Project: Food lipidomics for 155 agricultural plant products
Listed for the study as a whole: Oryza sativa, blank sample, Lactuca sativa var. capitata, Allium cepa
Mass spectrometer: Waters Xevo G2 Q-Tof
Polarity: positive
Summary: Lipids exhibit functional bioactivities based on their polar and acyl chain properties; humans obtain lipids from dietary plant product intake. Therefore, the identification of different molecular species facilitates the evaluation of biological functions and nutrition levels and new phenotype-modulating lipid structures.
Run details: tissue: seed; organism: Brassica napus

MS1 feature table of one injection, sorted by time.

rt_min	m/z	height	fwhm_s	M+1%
6.71	677.6035	1.7e3	8	-
6.71	935.7915	7.2e2	6	-
6.71	750.6599	7.1e2	9	-
6.71	907.7732	5.2e2	7	-
6.71	1063.9343	5.0e2	6	-
6.71	1025.8502	4.6e2	5	81
6.71	852.6939	4.2e2	6	-
6.71	938.7980	4.0e2	6	-
6.71	477.3731	3.9e2	3	-
6.72	981.8205	7.4e2	3	-
6.72	874.7412	6.4e2	11	-
6.72	309.2253	6.3e2	7	-
6.72	938.7400	3.5e2	5	-
6.73	1061.8838	1.8e3	6	53
6.73	859.7189	1.2e3	7	-
6.73	941.7843	7.3e2	7	-
6.73	978.8048	6.3e2	4	-
6.73	1028.8646	5.4e2	4	-
6.73	421.3293	5.4e2	4	-
6.73	956.7732	5.2e2	3	-
6.73	937.7570	4.4e2	8	-
6.73	1034.8860	4.2e2	4	-
6.73	979.8322	3.9e2	5	-
6.73	942.7843	9.0e2	5	52
6.73	1013.8424	8.4e2	4	-
6.73	1044.8194	6.4e2	4	-
6.73	953.7743	5.1e2	4	-
6.73	1029.8458	4.5e2	3	-
6.73	1065.8359	4.2e2	5	-
6.73	1042.8325	3.4e2	5	-
6.74	987.8196	1.6e3	6	-
6.74	846.7069	8.3e2	8	-
6.74	171.1316	5.1e2	5	-
6.74	978.8501	4.5e2	7	-
6.74	975.7863	4.3e2	4	-
6.74	1057.8588	4.0e2	3	-
6.74	971.7918	4.0e2	3	-
6.75	978.8217	9.9e2	4	55
6.75	773.2720	9.7e2	5	-
6.75	1011.8337	9.4e2	4	-
